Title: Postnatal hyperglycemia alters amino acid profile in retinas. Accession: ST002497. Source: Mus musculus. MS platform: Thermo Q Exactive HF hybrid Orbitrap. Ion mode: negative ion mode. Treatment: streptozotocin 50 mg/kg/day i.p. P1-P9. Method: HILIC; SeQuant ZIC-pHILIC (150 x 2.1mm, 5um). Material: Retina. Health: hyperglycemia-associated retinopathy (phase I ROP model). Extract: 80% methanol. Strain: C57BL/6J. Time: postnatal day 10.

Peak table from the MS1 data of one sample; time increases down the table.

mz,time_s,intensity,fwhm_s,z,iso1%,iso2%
96.0010,1513,3.5e4,9,-,-,-
222.8685,1513,2.2e4,15,-,-,-
190.8813,1513,1.8e4,36,-,-,-
222.8845,1514,1.6e5,39,-,-,-
194.9070,1514,6.3e4,38,-,-,-
358.7989,1516,1.5e5,32,-,-,-
236.9250,1516,6.9e4,8,-,-,-
382.8436,1516,6.4e4,35,-,-,-
322.8411,1516,5.2e4,31,-,-,-
360.7970,1516,4.7e4,31,-,-,-
117.0273,1516,2.6e4,16,-,-,-
196.8658,1516,2.1e4,38,-,-,-
161.0596,1516,2.1e4,24,-,-,-
236.7935,1518,7.7e4,8,-,-,-
96.9878,1518,6.7e4,35,1,11,-
198.8527,1518,6.6e4,12,-,-,-
254.8623,1518,5.3e4,32,-,-,-
520.7558,1518,5.0e4,27,-,-,-
95.9671,1518,4.3e4,23,-,-,-
293.8307,1518,4.1e4,24,-,-,-
154.8788,1518,2.2e4,23,-,-,-
506.7281,1518,2.2e4,31,-,-,-
416.7635,1518,2.1e4,22,-,-,-
505.7294,1518,2.0e4,22,-,-,-
116.9356,1520,1.8e5,17,-,-,-
420.7993,1520,1.2e5,33,-,-,-
278.8512,1520,6.5e4,32,-,-,-
93.0177,1520,6.4e4,46,-,-,-
399.8208,1520,5.9e4,22,-,-,-
141.9785,1520,5.5e4,31,-,-,-
183.9643,1520,4.6e4,44,-,-,-
232.9044,1520,3.1e4,32,-,-,-
161.9434,1520,2.5e4,32,-,-,-
439.7747,1520,2.4e4,20,-,-,-
525.7061,1520,2.4e4,29,-,-,-
517.7515,1520,1.9e4,24,-,-,-
460.7535,1520,1.8e4,23,-,-,-
377.7742,1520,1.8e4,17,-,-,-
512.6851,1521,1.8e5,20,1,9,-
242.8943,1521,1.2e5,27,-,-,-
256.8693,1521,9.0e4,20,-,-,-
496.7112,1521,5.0e4,26,-,-,-
698.6868,1521,4.9e4,19,-,-,-
117.9535,1521,3.4e4,63,-,-,-
516.6811,1521,2.8e4,20,-,-,-
738.6414,1521,2.7e4,21,-,-,-
144.9532,1521,2.4e4,28,-,-,-
750.5545,1521,2.3e4,6,-,-,-
620.7120,1521,2.3e4,29,-,-,-
301.8624,1521,2.1e4,12,-,-,-
482.7997,1521,2.1e4,25,-,-,-
502.7700,1521,2.0e4,15,-,-,-
210.8810,1522,1.7e5,25,-,-,-
160.9847,1522,1.4e5,23,-,-,-
598.7305,1522,1.3e5,21,-,-,-
636.6863,1522,1.3e5,21,1,13,55
140.0039,1522,1.0e5,17,-,-,-
172.9249,1522,9.6e4,27,-,-,-
236.9263,1522,9.3e4,13,-,-,-
115.9743,1522,8.0e4,27,-,-,-
198.9544,1522,7.3e4,19,-,-,-
674.6422,1522,6.5e4,24,1,27,-
422.7973,1522,5.1e4,24,-,-,-
96.0013,1522,4.9e4,24,-,-,-
614.6395,1522,3.7e4,22,-,-,-
222.8710,1522,3.6e4,17,-,-,-
524.7072,1522,3.2e4,26,-,-,-
194.9483,1522,3.2e4,43,-,-,-
154.9490,1522,2.7e4,20,-,-,-
194.9357,1522,2.7e4,21,-,-,-
134.9689,1522,2.6e4,28,-,-,-
91.0363,1522,2.6e4,28,-,-,-
202.9066,1522,2.2e4,15,-,-,-
156.9383,1522,2.2e4,20,-,-,-
94.9959,1522,2.1e4,60,-,-,-
294.8306,1522,2.1e4,21,-,-,-
164.9504,1522,2.1e4,14,-,-,-
905.0658,1522,2.0e4,15,-,-,-
652.5955,1522,1.9e4,19,-,-,-
455.7511,1522,1.9e4,24,-,-,-
202.9005,1523,5.1e4,28,-,-,-
222.8733,1523,3.3e4,17,-,-,-
98.9473,1523,2.9e4,9,-,-,-
568.6515,1523,2.0e4,12,-,-,-
118.9796,1523,1.9e4,22,-,-,-
628.5175,1523,1.8e4,24,-,-,-
538.7277,1524,1.4e5,20,1,9,21
74.9666,1524,1.0e5,36,-,-,-
574.6856,1524,7.5e4,21,1,28,43
138.9903,1524,6.6e4,28,-,-,-
302.8573,1524,4.1e4,22,-,-,-
700.6849,1524,3.3e4,18,-,-,-
140.9713,1524,3.2e4,32,-,-,-
555.7074,1524,2.4e4,19,-,-,-
135.0300,1524,2.4e4,17,-,-,-
280.8502,1524,2.3e4,17,-,-,-
798.6427,1524,2.3e4,19,-,-,-
370.8044,1524,2.2e4,19,-,-,-
190.8908,1524,2.2e4,33,-,-,-
72.9573,1524,2.2e4,24,-,-,-
354.8274,1524,1.9e4,26,-,-,-
158.9105,1524,1.8e4,24,-,-,-
281.2481,1524,1.8e4,33,-,-,-
240.8566,1526,1.7e5,25,-,-,-
432.7371,1526,1.1e5,19,-,-,-
218.9131,1526,1.1e5,25,-,-,-
514.6829,1526,8.8e4,21,-,-,-
159.9642,1526,7.6e4,30,-,-,-
600.7281,1526,6.0e4,21,-,-,-
296.8233,1526,5.7e4,21,-,-,-
414.7654,1526,5.5e4,29,-,-,-
212.8791,1526,5.1e4,24,-,-,-
378.7689,1526,4.9e4,21,-,-,-
676.6403,1526,4.8e4,17,-,-,-
712.5986,1526,4.7e4,15,-,-,-
736.6430,1526,4.2e4,21,-,-,-
458.7554,1526,3.7e4,33,-,-,-
375.7762,1526,3.2e4,17,-,-,-
196.9249,1526,2.4e4,11,-,-,-
468.7726,1526,2.3e4,17,-,-,-
217.9183,1526,2.0e4,21,-,-,-
570.6495,1526,2.0e4,18,-,-,-
197.9202,1526,1.9e4,21,-,-,-
96.9814,1526,1.9e4,22,-,-,-
270.8481,1526,1.8e4,24,-,-,-
478.7251,1526,1.8e4,22,-,-,-
179.9285,1527,1.3e5,27,-,-,-
118.9624,1527,1.2e5,37,-,-,-
476.7271,1527,1.1e5,20,-,-,-
440.7690,1527,5.5e4,19,-,-,-
402.8135,1527,4.3e4,20,-,-,-
460.8179,1527,3.7e4,21,-,-,-
650.5978,1527,3.5e4,19,-,-,-
537.7313,1527,3.0e4,19,-,-,-
714.5963,1527,3.0e4,18,-,-,-
240.8626,1527,2.9e4,24,-,-,-
486.7513,1527,2.7e4,22,-,-,-
142.9757,1527,2.5e4,28,-,-,-
100.9634,1527,2.5e4,33,-,-,-
434.7353,1527,2.1e4,15,-,-,-
800.6424,1527,1.8e4,22,-,-,-
116.9348,1528,1.5e5,6,-,-,-
612.6417,1528,5.3e4,21,-,-,-
487.7504,1528,3.0e4,10,-,-,-
556.7060,1528,2.4e4,23,-,-,-
244.8925,1528,2.2e4,15,-,-,-
174.9229,1528,1.9e4,28,-,-,-
314.8504,1528,1.8e4,28,-,-,-
596.6675,1528,1.8e4,32,-,-,-
362.8597,1529,8.3e4,25,-,-,-
605.6865,1529,2.4e4,10,-,-,-
182.9092,1529,2.3e4,26,-,-,-
202.9170,1529,1.9e4,50,-,-,-
150.9458,1529,1.8e4,25,-,-,-
160.9107,1531,1.1e5,9,-,-,-
114.9350,1531,4.3e4,101,-,-,-
156.9508,1531,2.7e4,23,-,-,-
123.9794,1531,2.4e4,22,-,-,-
272.8371,1531,2.0e4,27,-,-,-
116.9355,1532,1.7e5,7,-,-,-
139.9439,1532,8.5e4,12,-,-,-
109.0395,1532,4.8e4,11,-,-,-
95.9675,1532,4.3e4,7,-,-,-
107.0350,1532,4.0e4,9,-,-,-
134.9148,1532,3.1e4,45,-,-,-
148.0504,1532,2.5e4,5,-,-,-
91.0051,1532,2.4e4,17,-,-,-
154.8799,1532,2.2e4,24,-,-,-
132.0554,1532,2.0e4,10,-,-,-
122.0348,1532,1.9e4,5,-,-,-
163.0612,1532,1.9e4,12,-,-,-
198.8541,1533,5.7e4,10,-,-,-
72.9798,1534,1.8e4,14,-,-,-
116.9812,1536,1.6e5,22,-,-,-
172.9160,1536,7.8e4,55,-,-,-
236.9275,1536,4.4e4,12,-,-,-
96.0016,1536,2.9e4,17,-,-,-
140.0038,1539,4.9e4,5,-,-,-
116.9358,1542,9.6e4,12,-,-,-
116.9815,1542,8.7e4,11,-,-,-
93.0177,1550,5.5e4,17,-,-,-
94.9957,1552,2.2e4,10,-,-,-
92.0242,1554,4.3e4,174,-,-,-
91.0052,1554,2.2e4,24,-,-,-
480.7373,1559,2.4e4,14,-,-,-
94.9627,1559,2.3e4,21,-,-,-
96.9762,1560,6.3e4,88,-,-,-
404.8254,1560,2.7e4,17,-,-,-
398.7914,1560,2.6e4,17,-,-,-
342.8249,1561,6.1e4,19,1,5,-
304.8691,1561,3.2e4,26,-,-,-
464.7632,1563,2.6e4,15,-,-,-
94.9630,1563,2.2e4,12,-,-,-
91.0054,1563,2.0e4,10,-,-,-
260.8792,1565,1.0e5,25,-,-,-
93.0177,1565,5.3e4,22,-,-,-
382.8176,1565,3.5e4,19,-,-,-
178.9330,1568,6.2e4,47,-,-,-
326.8511,1570,6.4e4,25,-,-,-
448.7894,1570,2.7e4,19,-,-,-
